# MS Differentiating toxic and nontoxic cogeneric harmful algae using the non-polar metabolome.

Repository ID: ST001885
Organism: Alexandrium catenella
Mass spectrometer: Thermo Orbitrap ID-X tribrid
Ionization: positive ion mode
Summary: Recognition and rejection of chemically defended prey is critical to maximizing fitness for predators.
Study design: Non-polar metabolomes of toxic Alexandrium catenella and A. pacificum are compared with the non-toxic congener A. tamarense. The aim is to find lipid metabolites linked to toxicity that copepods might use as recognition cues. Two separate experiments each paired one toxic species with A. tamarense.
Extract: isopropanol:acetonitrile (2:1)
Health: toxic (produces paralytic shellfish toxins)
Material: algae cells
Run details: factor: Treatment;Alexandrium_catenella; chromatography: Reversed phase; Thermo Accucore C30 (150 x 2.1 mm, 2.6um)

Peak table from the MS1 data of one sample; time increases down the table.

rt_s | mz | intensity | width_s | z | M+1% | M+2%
52 | 239.128 | 4.4e5 | 4 | - | - | -
55 | 345.272 | 1.0e6 | 3 | 1 | 19 | -
55 | 275.139 | 5.0e5 | 3 | 1 | 15 | -
55 | 343.259 | 4.3e5 | 3 | 1 | 18 | -
55 | 376.233 | 5.9e5 | 4 | 1 | 19 | -
56 | 528.374 | 7.3e5 | 4 | 2 | 45 | -
56 | 432.259 | 4.5e5 | 4 | 1 | 19 | -
56 | 994.688 | 4.9e5 | 4 | 1 | 51 | 16
56 | 550.387 | 4.9e5 | 4 | 2 | 65 | -
57 | 862.610 | 2.1e6 | 4 | 1 | 44 | 12
57 | 906.636 | 1.4e6 | 4 | 1 | 48 | 17
57 | 950.662 | 1.0e6 | 4 | 1 | 40 | 13
57 | 506.361 | 8.4e5 | 4 | 2 | 45 | -
57 | 484.348 | 7.4e5 | 4 | 2 | 47 | -
57 | 462.335 | 6.4e5 | 4 | 2 | 39 | -
57 | 440.322 | 4.4e5 | 3 | 2 | 33 | -
57 | 818.584 | 2.4e6 | 4 | 1 | 43 | 10
57 | 774.558 | 2.4e6 | 4 | 1 | 41 | 11
57 | 730.531 | 1.9e6 | 4 | 1 | 44 | 8
57 | 686.505 | 1.3e6 | 4 | 1 | 41 | 8
57 | 368.264 | 5.1e5 | 3 | 1 | 20 | 34
58 | 642.479 | 9.2e5 | 4 | 1 | 30 | -
58 | 619.479 | 6.5e5 | 3 | 1 | 39 | -
58 | 598.453 | 4.3e5 | 4 | 1 | 23 | -
58 | 1552.049 | 5.0e5 | 3 | 1 | 77 | 64
59 | 588.374 | 2.1e6 | 3 | 1 | 31 | 5
59 | 1569.076 | 7.9e5 | 3 | 1 | 80 | 45
59 | 273.123 | 4.3e5 | 3 | - | - | -
59 | 228.196 | 4.2e5 | 4 | - | - | -
60 | 343.188 | 6.1e5 | 3 | 1 | 13 | -
60 | 552.353 | 4.4e5 | 3 | 1 | 34 | -
61 | 326.952 | 4.6e5 | 3 | - | - | -
61 | 199.181 | 2.9e6 | 3 | 1 | 12 | -
63 | 177.055 | 1.2e6 | 3 | 1 | 11 | 5
63 | 223.097 | 4.8e5 | 3 | 1 | 10 | -
65 | 393.286 | 3.4e6 | 3 | 1 | 23 | 3
65 | 421.317 | 2.8e6 | 3 | 1 | 25 | 3
65 | 376.259 | 2.2e6 | 3 | 1 | 25 | -
65 | 271.144 | 7.6e5 | 4 | 1 | 17 | -
66 | 269.295 | 9.0e5 | 3 | 1 | 18 | -
66 | 1086.743 | 6.3e5 | 3 | 1 | 67 | 27
66 | 1069.716 | 5.7e5 | 3 | 1 | 61 | 18
66 | 225.196 | 4.1e5 | 3 | - | - | -
66 | 682.395 | 6.5e5 | 4 | 1 | 40 | -
66 | 710.426 | 6.0e5 | 3 | 1 | 46 | 10
67 | 514.359 | 4.3e5 | 3 | 1 | 29 | -
67 | 470.332 | 4.3e5 | 3 | 1 | 23 | -
68 | 486.266 | 9.1e5 | 3 | 1 | 24 | -
68 | 702.494 | 8.8e5 | 3 | 1 | 45 | 12
68 | 442.259 | 7.0e5 | 4 | 1 | 39 | -
69 | 516.332 | 1.9e6 | 3 | 1 | 32 | 4
69 | 503.312 | 1.7e6 | 4 | 1 | 39 | 6
69 | 437.193 | 1.7e6 | 4 | 1 | 24 | 3
69 | 459.249 | 1.1e6 | 4 | - | - | -
69 | 488.301 | 7.1e5 | 3 | 1 | 35 | -
69 | 397.201 | 6.6e5 | 3 | 1 | 22 | -
69 | 500.301 | 5.4e5 | 3 | 1 | 26 | -
69 | 214.253 | 5.3e5 | 3 | - | - | -
69 | 504.276 | 4.1e5 | 3 | 1 | 29 | -
70 | 958.552 | 5.7e5 | 8 | - | - | -
70 | 244.264 | 8.8e5 | 3 | 1 | 18 | -
71 | 354.984 | 1.3e6 | 3 | - | - | -
71 | 662.463 | 6.7e5 | 4 | 1 | 38 | 7
71 | 623.111 | 4.4e5 | 4 | - | - | -
71 | 432.251 | 6.5e5 | 3 | 1 | 26 | -
72 | 332.316 | 6.2e5 | 3 | 1 | 19 | -
72 | 802.589 | 5.9e5 | 6 | 1 | 49 | 13
72 | 934.667 | 4.6e5 | 4 | 1 | 50 | 12
72 | 714.536 | 4.0e5 | 5 | 1 | 38 | -
72 | 360.181 | 4.5e6 | 4 | 1 | 23 | 2
72 | 337.105 | 2.1e6 | 4 | 1 | 20 | -
72 | 846.615 | 5.9e5 | 6 | 1 | 51 | 12
72 | 890.641 | 5.1e5 | 5 | 1 | 44 | 11
72 | 758.563 | 5.0e5 | 6 | 1 | 44 | -
73 | 315.123 | 6.8e5 | 4 | 1 | 24 | -
73 | 718.401 | 7.5e5 | 3 | 1 | 30 | 10
73 | 578.369 | 4.9e5 | 6 | 1 | 37 | -
74 | 695.325 | 1.6e6 | 3 | 1 | 36 | 5
74 | 217.159 | 5.6e5 | 3 | 1 | 19 | -
75 | 508.327 | 4.3e6 | 3 | 1 | 29 | 4
75 | 1069.716 | 7.4e5 | 4 | 1 | 65 | 28
75 | 1086.743 | 5.4e5 | 4 | 1 | 57 | 26
75 | 244.264 | 7.3e5 | 3 | - | - | -
75 | 724.442 | 4.7e5 | 6 | 1 | 49 | 10
75 | 1051.706 | 4.2e5 | 4 | 1 | 63 | 26
76 | 437.193 | 9.9e5 | 7 | - | - | -
76 | 361.342 | 6.8e5 | 4 | 1 | 20 | -
76 | 271.144 | 4.8e5 | 4 | 1 | 13 | -
76 | 362.975 | 4.2e5 | 3 | - | - | -
78 | 372.274 | 6.4e5 | 7 | 1 | 21 | -
78 | 358.259 | 4.3e5 | 3 | 1 | 20 | -
78 | 460.327 | 5.0e5 | 4 | 1 | 27 | -
79 | 360.311 | 1.3e6 | 4 | 1 | 22 | -
79 | 720.417 | 9.2e5 | 4 | 1 | 44 | 9
80 | 697.341 | 2.7e6 | 3 | 1 | 34 | 8
80 | 304.285 | 7.4e5 | 5 | 1 | 19 | -
80 | 596.437 | 7.3e5 | 4 | 1 | 34 | 5
80 | 508.384 | 1.2e6 | 4 | 1 | 24 | -
80 | 552.411 | 9.8e5 | 4 | 1 | 30 | 7
80 | 464.358 | 8.8e5 | 4 | 1 | 24 | -
80 | 510.343 | 8.4e5 | 3 | 1 | 38 | -
81 | 304.300 | 1.5e6 | 3 | 1 | 23 | -
81 | 958.552 | 9.5e5 | 4 | 1 | 58 | 20
81 | 325.201 | 4.0e5 | 3 | - | - | -
82 | 493.280 | 6.5e5 | 3 | - | - | -
85 | 297.326 | 5.5e5 | 3 | 1 | 18 | -
86 | 1043.555 | 2.6e6 | 3 | 1 | 58 | 22
86 | 493.280 | 1.3e6 | 4 | 1 | 22 | -
86 | 1038.600 | 6.3e5 | 3 | 1 | 52 | 17
86 | 536.358 | 4.6e5 | 3 | 1 | 38 | -
86 | 349.237 | 4.8e6 | 3 | 1 | 22 | 2
86 | 257.190 | 1.6e6 | 3 | 1 | 19 | -
86 | 511.290 | 1.3e6 | 3 | 1 | 28 | -
86 | 331.227 | 5.2e5 | 3 | 1 | 18 | -
86 | 239.179 | 5.0e5 | 3 | 1 | 17 | -
87 | 354.984 | 7.4e5 | 3 | 1 | 11 | 18
87 | 692.416 | 3.3e6 | 4 | 1 | 50 | 10
87 | 1053.722 | 1.4e6 | 4 | 1 | 67 | 30
87 | 664.385 | 9.4e5 | 4 | 1 | 47 | 9
87 | 629.347 | 5.6e5 | 4 | 1 | 48 | 10
88 | 637.229 | 7.2e5 | 3 | 1 | 37 | 8
90 | 718.401 | 4.4e6 | 3 | 1 | 39 | 9
90 | 506.369 | 1.2e6 | 3 | 1 | 28 | -
90 | 723.356 | 6.1e5 | 3 | 1 | 46 | 10
91 | 536.358 | 2.2e6 | 4 | 1 | 33 | 4
92 | 163.075 | 1.6e6 | 3 | 1 | 11 | -
92 | 343.154 | 1.2e6 | 3 | 1 | 22 | -
92 | 430.259 | 4.7e5 | 3 | 1 | 27 | -
92 | 535.288 | 1.8e6 | 3 | 1 | 28 | 4
92 | 351.253 | 1.2e6 | 3 | 1 | 23 | -
92 | 365.136 | 1.2e6 | 3 | 1 | 23 | -
92 | 752.473 | 6.7e5 | 6 | 1 | 46 | 11
92 | 724.442 | 4.4e5 | 8 | 1 | 47 | 14
93 | 558.364 | 1.0e6 | 3 | 1 | 32 | -
93 | 512.358 | 9.0e5 | 4 | 1 | 22 | -
93 | 644.385 | 4.7e5 | 4 | 1 | 28 | -
93 | 271.144 | 4.5e5 | 3 | 1 | 16 | -
93 | 267.172 | 7.4e5 | 3 | 1 | 10 | -
95 | 923.678 | 1.4e6 | 2 | 1 | 53 | -
95 | 646.326 | 1.2e6 | 3 | 1 | 34 | -
95 | 945.660 | 7.9e5 | 2 | 1 | 54 | -
95 | 562.359 | 5.7e5 | 3 | 1 | 33 | -
95 | 476.358 | 1.4e6 | 3 | - | - | -
96 | 332.331 | 4.8e5 | 4 | 1 | 26 | -
97 | 316.321 | 3.5e6 | 3 | 1 | 23 | 2
97 | 692.416 | 1.1e6 | 4 | 1 | 44 | -
97 | 584.356 | 6.4e5 | 3 | 1 | 41 | -
98 | 546.364 | 7.9e5 | 5 | 1 | 30 | 5
98 | 428.337 | 1.9e6 | 3 | 1 | 27 | -
98 | 1053.722 | 1.9e6 | 4 | 1 | 72 | 25
98 | 442.353 | 9.1e5 | 3 | 1 | 35 | -
98 | 309.206 | 8.8e5 | 3 | 1 | 20 | -
98 | 708.411 | 8.6e5 | 2 | 1 | 42 | -
98 | 928.621 | 6.4e5 | 3 | 1 | 52 | 18
98 | 341.232 | 6.3e5 | 3 | 1 | 23 | -
98 | 337.237 | 5.4e5 | 4 | 1 | 25 | -
98 | 277.180 | 4.3e5 | 3 | 1 | 14 | -
99 | 444.309 | 3.5e6 | 3 | 1 | 26 | -
99 | 884.594 | 1.3e6 | 3 | 1 | 48 | 12
99 | 680.379 | 4.6e5 | 4 | 1 | 42 | -
99 | 796.542 | 3.5e6 | 3 | 1 | 40 | 10
99 | 840.568 | 2.2e6 | 3 | 1 | 49 | 13
100 | 421.233 | 1.1e6 | 3 | 1 | 20 | -
101 | 301.141 | 2.6e6 | 3 | 1 | 16 | -
101 | 205.086 | 2.6e6 | 3 | 1 | 14 | -
101 | 324.217 | 7.2e5 | 3 | 1 | 22 | -
101 | 757.471 | 4.6e5 | 2 | - | - | -
101 | 265.144 | 4.3e5 | 4 | 1 | 13 | -
101 | 748.542 | 4.2e5 | 3 | 1 | 38 | -
101 | 713.445 | 4.1e5 | 2 | - | - | -
101 | 354.984 | 1.8e6 | 3 | 1 | 8 | 16
101 | 150.027 | 8.2e5 | 3 | 1 | 6 | -
101 | 704.516 | 6.3e5 | 4 | 1 | 34 | -
101 | 209.081 | 4.4e5 | 3 | 1 | 17 | -
102 | 660.489 | 1.1e6 | 3 | 1 | 33 | 10
102 | 422.303 | 4.2e5 | 7 | - | - | -
103 | 572.437 | 4.6e6 | 3 | 1 | 29 | 3
103 | 332.331 | 4.0e6 | 3 | 1 | 25 | -
103 | 532.384 | 3.9e6 | 3 | 1 | 28 | -
103 | 616.463 | 2.5e6 | 3 | 1 | 32 | 7
103 | 1123.740 | 1.8e6 | 3 | 1 | 72 | -
103 | 1145.722 | 1.1e6 | 3 | 1 | 65 | -
103 | 568.339 | 7.5e5 | 3 | 1 | 39 | -
103 | 488.358 | 2.4e6 | 3 | 1 | 26 | -
103 | 377.269 | 1.0e6 | 3 | 1 | 27 | -
103 | 1122.670 | 5.2e5 | 2 | 1 | 75 | -
104 | 561.304 | 1.3e6 | 3 | 1 | 24 | -
104 | 646.395 | 4.1e5 | 4 | 1 | 38 | -
104 | 445.314 | 8.9e5 | 3 | 1 | 21 | -
104 | 423.332 | 8.7e5 | 3 | 1 | 19 | -
104 | 512.416 | 8.6e5 | 3 | 1 | 31 | -
104 | 598.395 | 6.9e5 | 4 | 1 | 45 | -
104 | 680.379 | 5.0e5 | 8 | - | - | -
104 | 495.333 | 4.7e5 | 3 | 1 | 43 | -
105 | 379.305 | 3.9e6 | 3 | 1 | 21 | -
105 | 468.389 | 3.0e6 | 3 | 1 | 29 | 3
105 | 401.287 | 1.9e6 | 3 | 1 | 22 | -
105 | 444.332 | 1.4e6 | 4 | 1 | 33 | -
105 | 466.410 | 7.5e5 | 3 | 1 | 26 | -
106 | 308.280 | 1.8e6 | 3 | 1 | 19 | -
106 | 422.384 | 1.2e6 | 4 | 1 | 25 | -
106 | 357.261 | 1.2e6 | 3 | 1 | 20 | -
106 | 436.400 | 4.6e5 | 3 | 1 | 22 | -
106 | 291.253 | 4.7e6 | 3 | 1 | 16 | -
106 | 752.473 | 5.3e5 | 4 | 1 | 41 | 11
107 | 313.235 | 7.5e5 | 3 | 1 | 22 | -
107 | 692.416 | 2.7e6 | 7 | 1 | 46 | 10
108 | 664.385 | 1.1e6 | 12 | 1 | 46 | -
108 | 708.411 | 8.6e5 | 6 | 1 | 49 | 13
108 | 476.358 | 4.4e5 | 3 | - | - | -
108 | 590.400 | 4.3e5 | 3 | 2 | 49 | -
109 | 568.387 | 5.6e5 | 3 | 2 | 50 | -
109 | 612.411 | 2.3e6 | 4 | 1 | 41 | 6
109 | 544.363 | 1.5e6 | 3 | 1 | 35 | -
109 | 546.374 | 5.0e5 | 3 | 2 | 80 | -
109 | 1030.688 | 4.6e5 | 4 | 1 | 58 | 15
110 | 986.662 | 6.1e5 | 4 | 1 | 58 | 18
110 | 524.361 | 5.6e5 | 3 | 2 | 55 | -
110 | 669.340 | 4.4e5 | 8 | 1 | 36 | 10
111 | 658.474 | 1.3e6 | 3 | 1 | 35 | 7
111 | 942.636 | 8.7e5 | 4 | 1 | 53 | 15
111 | 564.390 | 8.2e5 | 4 | 1 | 35 | -
111 | 702.500 | 8.0e5 | 3 | 1 | 35 | -
111 | 502.348 | 6.6e5 | 3 | 2 | 60 | -
111 | 326.378 | 4.9e5 | 3 | 1 | 20 | -
111 | 898.610 | 1.3e6 | 3 | 1 | 44 | 15
111 | 520.384 | 1.1e6 | 3 | 1 | 38 | -
111 | 679.276 | 1.1e6 | 3 | 1 | 52 | 10
111 | 284.331 | 9.8e5 | 3 | 1 | 20 | -
111 | 448.291 | 9.5e5 | 3 | 1 | 23 | 12
111 | 480.335 | 4.8e5 | 3 | 2 | 61 | -
112 | 614.447 | 2.0e6 | 3 | 1 | 37 | 6
112 | 854.584 | 1.7e6 | 4 | 1 | 47 | 12
112 | 574.326 | 5.5e5 | 4 | 1 | 29 | -
112 | 570.421 | 2.7e6 | 3 | 1 | 34 | 5
112 | 810.558 | 2.0e6 | 4 | 1 | 48 | 10
113 | 526.395 | 2.4e6 | 3 | 1 | 28 | 5
113 | 766.531 | 2.1e6 | 4 | 1 | 46 | 10
113 | 512.356 | 7.5e5 | 3 | 1 | 27 | -
113 | 674.505 | 4.9e5 | 3 | 1 | 29 | -
113 | 510.400 | 4.2e5 | 4 | 1 | 39 | -
114 | 722.505 | 2.3e6 | 4 | 1 | 42 | 9
114 | 482.369 | 1.3e6 | 4 | 1 | 24 | -
114 | 712.442 | 1.2e6 | 6 | 1 | 46 | 11
114 | 630.479 | 5.7e5 | 3 | 1 | 40 | -
114 | 395.277 | 5.5e5 | 4 | 1 | 24 | -
114 | 641.188 | 2.9e6 | 3 | 1 | 43 | 14
114 | 678.479 | 2.4e6 | 3 | 1 | 46 | 8
114 | 586.453 | 7.9e5 | 3 | 1 | 33 | -
114 | 418.353 | 6.2e5 | 6 | 1 | 33 | -
114 | 422.348 | 5.7e5 | 3 | 1 | 16 | -
114 | 626.426 | 5.6e5 | 3 | 1 | 56 | -
114 | 701.246 | 5.4e5 | 3 | 1 | 44 | -
114 | 466.374 | 4.9e5 | 4 | 1 | 30 | -
115 | 634.453 | 2.5e6 | 3 | 1 | 35 | 6
115 | 542.426 | 7.8e5 | 3 | 1 | 29 | -
116 | 590.426 | 2.0e6 | 4 | 1 | 34 | 6
116 | 438.343 | 9.3e5 | 5 | 1 | 26 | 9
116 | 498.400 | 8.5e5 | 3 | 1 | 30 | -
116 | 607.183 | 3.4e6 | 4 | 1 | 41 | 14
116 | 546.400 | 1.7e6 | 4 | 1 | 34 | 6
116 | 581.399 | 9.2e5 | 5 | 1 | 51 | 10
116 | 642.220 | 6.0e5 | 3 | 1 | 40 | -
116 | 666.220 | 4.9e5 | 4 | 1 | 46 | 17
116 | 670.251 | 4.2e5 | 4 | 1 | 49 | 14
117 | 391.263 | 2.2e6 | 3 | 1 | 26 | 4
117 | 685.251 | 1.7e6 | 4 | 1 | 47 | 12
117 | 625.193 | 1.1e6 | 4 | 1 | 43 | 15
117 | 647.175 | 1.0e6 | 3 | 1 | 42 | 13
117 | 454.374 | 8.7e5 | 3 | 1 | 27 | -
117 | 402.358 | 8.4e5 | 3 | 1 | 20 | -
117 | 1249.379 | 6.2e5 | 3 | 1 | 99 | 59
117 | 360.362 | 5.2e5 | 3 | 1 | 27 | -
117 | 492.353 | 4.9e5 | 3 | 1 | 31 | -
117 | 502.374 | 1.4e6 | 3 | 1 | 29 | -
117 | 760.542 | 7.0e5 | 3 | 1 | 49 | -
117 | 410.348 | 6.8e5 | 3 | 1 | 22 | -
117 | 556.384 | 4.4e5 | 3 | 1 | 31 | -
118 | 716.516 | 1.5e6 | 3 | 1 | 44 | 8
118 | 458.348 | 1.0e6 | 3 | 1 | 23 | -
118 | 394.316 | 8.3e5 | 3 | 1 | 25 | -
118 | 442.353 | 5.1e5 | 3 | 1 | 26 | -
118 | 414.321 | 2.6e6 | 3 | 1 | 23 | -
118 | 456.368 | 1.2e6 | 2 | 1 | 35 | -
118 | 470.384 | 6.6e5 | 3 | 1 | 38 | -
118 | 337.237 | 4.8e5 | 3 | 1 | 23 | -
118 | 373.253 | 4.6e5 | 3 | 1 | 30 | 38
119 | 672.489 | 2.9e6 | 3 | 1 | 40 | 6
119 | 325.358 | 1.0e6 | 3 | 1 | 24 | -
119 | 590.390 | 8.3e5 | 3 | 1 | 27 | -
119 | 485.356 | 4.4e5 | 3 | 2 | 56 | -
120 | 952.678 | 6.1e5 | 3 | 1 | 45 | -
120 | 840.478 | 5.3e5 | 3 | 1 | 44 | -
121 | 1001.722 | 1.4e6 | 3 | 1 | 64 | -
121 | 908.652 | 1.2e6 | 3 | 1 | 42 | -
121 | 441.330 | 4.5e5 | 3 | 2 | 29 | -
121 | 979.740 | 2.6e6 | 3 | 1 | 53 | 15
121 | 864.626 | 1.4e6 | 3 | 1 | 54 | 14
121 | 652.442 | 1.2e6 | 3 | 1 | 43 | -
121 | 580.343 | 4.3e5 | 4 | - | - | -
122 | 1278.745 | 3.6e6 | 3 | 1 | 88 | 39
122 | 535.321 | 2.6e6 | 3 | 1 | 36 | 9
122 | 820.599 | 2.0e6 | 3 | 1 | 52 | 12
122 | 966.045 | 7.1e5 | 3 | 2 | 101 | -
122 | 181.122 | 6.3e5 | 3 | - | - | -
122 | 1279.247 | 6.0e5 | 3 | 1 | 45 | -
122 | 595.342 | 4.6e5 | 4 | 1 | 58 | -
122 | 712.463 | 4.5e5 | 4 | 1 | 43 | -
122 | 173.448 | 4.4e5 | 2 | - | - | -
122 | 776.573 | 2.9e6 | 3 | 1 | 47 | 10
122 | 630.379 | 1.4e6 | 3 | 1 | 38 | -
122 | 570.358 | 1.0e6 | 3 | 1 | 49 | -
122 | 480.157 | 7.5e5 | 3 | 1 | 32 | 46
122 | 517.310 | 5.8e5 | 3 | 1 | 41 | -
122 | 571.342 | 5.5e5 | 3 | 1 | 43 | -
122 | 173.449 | 4.8e5 | 5 | - | - | -
123 | 463.131 | 2.2e6 | 3 | 1 | 35 | 24
123 | 574.395 | 2.0e6 | 5 | 1 | 35 | -
123 | 604.406 | 8.3e5 | 3 | 1 | 36 | -
123 | 445.120 | 8.0e5 | 3 | 1 | 30 | -
123 | 371.101 | 7.7e5 | 3 | 1 | 28 | -
123 | 977.583 | 6.2e5 | 4 | 2 | 133 | -
123 | 656.437 | 5.7e5 | 3 | - | - | -
123 | 501.340 | 5.4e5 | 2 | - | - | -
123 | 1283.700 | 4.2e5 | 4 | 1 | 107 | 45
123 | 630.355 | 4.1e5 | 3 | - | - | -
123 | 719.471 | 6.3e5 | 3 | 1 | 27 | -
123 | 508.188 | 6.0e5 | 4 | 1 | 34 | -
123 | 752.473 | 5.9e5 | 3 | 1 | 47 | -
123 | 1306.776 | 5.7e5 | 6 | 1 | 123 | 48
123 | 662.405 | 4.3e5 | 4 | 2 | 124 | -
124 | 353.389 | 2.8e6 | 3 | 1 | 20 | -
124 | 524.416 | 4.6e5 | 3 | 1 | 28 | -
124 | 615.404 | 9.8e5 | 3 | 1 | 58 | -
124 | 588.411 | 9.6e5 | 4 | 1 | 47 | -
124 | 522.436 | 4.4e5 | 2 | 1 | 26 | -
124 | 530.348 | 4.1e5 | 3 | 1 | 44 | -
125 | 391.263 | 1.8e6 | 3 | 1 | 32 | -
125 | 480.390 | 1.5e6 | 3 | 1 | 25 | -
125 | 385.343 | 5.1e5 | 2 | - | - | -
125 | 472.363 | 1.7e6 | 3 | 1 | 30 | -
125 | 520.355 | 9.9e5 | 3 | 1 | 32 | -
125 | 562.402 | 6.0e5 | 3 | 1 | 35 | -
125 | 671.272 | 5.9e5 | 3 | 1 | 48 | -
125 | 457.314 | 5.2e5 | 4 | 1 | 31 | -
126 | 408.332 | 4.0e6 | 3 | 1 | 21 | -
126 | 285.290 | 3.4e6 | 3 | 1 | 19 | -
126 | 436.363 | 1.2e6 | 3 | 1 | 27 | -
126 | 540.447 | 7.9e5 | 3 | - | - | -
126 | 413.287 | 6.0e5 | 3 | - | - | -
126 | 478.410 | 5.6e5 | 3 | 1 | 23 | -
126 | 517.371 | 4.9e5 | 3 | - | - | -
127 | 641.188 | 2.2e6 | 3 | 1 | 39 | 19
127 | 701.246 | 2.0e6 | 3 | 1 | 47 | 12
127 | 746.520 | 1.0e6 | 3 | 1 | 41 | -
127 | 626.426 | 9.7e5 | 4 | 1 | 54 | -
127 | 319.334 | 5.3e5 | 8 | 2 | 39 | -
127 | 663.170 | 4.2e5 | 3 | 1 | 37 | -
127 | 496.421 | 1.8e6 | 3 | 1 | 31 | -
127 | 473.345 | 1.3e6 | 3 | 1 | 25 | -
127 | 1063.633 | 5.6e5 | 3 | 1 | 59 | 29
127 | 635.466 | 4.6e5 | 2 | - | - | -
127 | 536.390 | 4.4e5 | 3 | 2 | 57 | -
128 | 452.395 | 2.5e6 | 3 | 1 | 29 | -
128 | 429.319 | 1.9e6 | 3 | 1 | 25 | -
128 | 407.337 | 1.6e6 | 3 | 1 | 25 | -
128 | 494.442 | 4.9e5 | 3 | - | - | -
128 | 492.364 | 4.6e5 | 4 | 2 | 54 | -
128 | 514.377 | 4.3e5 | 3 | 2 | 77 | -
128 | 408.368 | 4.1e6 | 3 | 1 | 25 | -
128 | 618.380 | 1.8e6 | 3 | 1 | 43 | -
128 | 385.292 | 1.6e6 | 3 | 1 | 28 | -
128 | 576.332 | 1.4e6 | 3 | 1 | 32 | -
128 | 531.274 | 1.1e6 | 3 | 1 | 33 | -
128 | 450.415 | 1.1e6 | 3 | 1 | 34 | -
128 | 548.301 | 1.1e6 | 3 | 1 | 40 | -
128 | 364.306 | 9.2e5 | 3 | 1 | 20 | -
128 | 632.395 | 6.3e5 | 3 | 1 | 42 | -
128 | 966.694 | 5.8e5 | 3 | 1 | 80 | 17
128 | 392.337 | 5.1e5 | 3 | - | - | -
128 | 470.350 | 4.5e5 | 3 | 2 | 68 | -
128 | 1010.720 | 4.2e5 | 4 | 1 | 67 | -
129 | 922.667 | 1.2e6 | 3 | 1 | 44 | 13
129 | 856.557 | 1.0e6 | 3 | 1 | 72 | -
129 | 341.266 | 9.5e5 | 3 | 1 | 21 | -
129 | 978.542 | 6.7e5 | 7 | 1 | 64 | -
129 | 473.779 | 5.6e5 | 3 | 2 | 60 | -
129 | 660.429 | 4.6e5 | 3 | 1 | 35 | -
129 | 474.778 | 4.1e5 | 3 | 2 | 48 | -
129 | 319.284 | 4.3e6 | 3 | 1 | 19 | -
129 | 364.342 | 3.8e6 | 3 | 1 | 22 | -
129 | 336.311 | 3.4e6 | 3 | 1 | 14 | -
129 | 834.615 | 3.1e6 | 3 | 1 | 36 | 8
129 | 878.641 | 2.1e6 | 3 | 1 | 39 | -
129 | 654.458 | 1.5e6 | 3 | 1 | 41 | -
129 | 535.321 | 8.8e5 | 3 | 1 | 49 | -
129 | 590.351 | 8.1e5 | 3 | 1 | 32 | -
129 | 596.416 | 7.0e5 | 3 | 1 | 32 | -
129 | 406.389 | 5.2e5 | 3 | - | - | -
129 | 870.572 | 5.1e5 | 3 | 1 | 57 | -
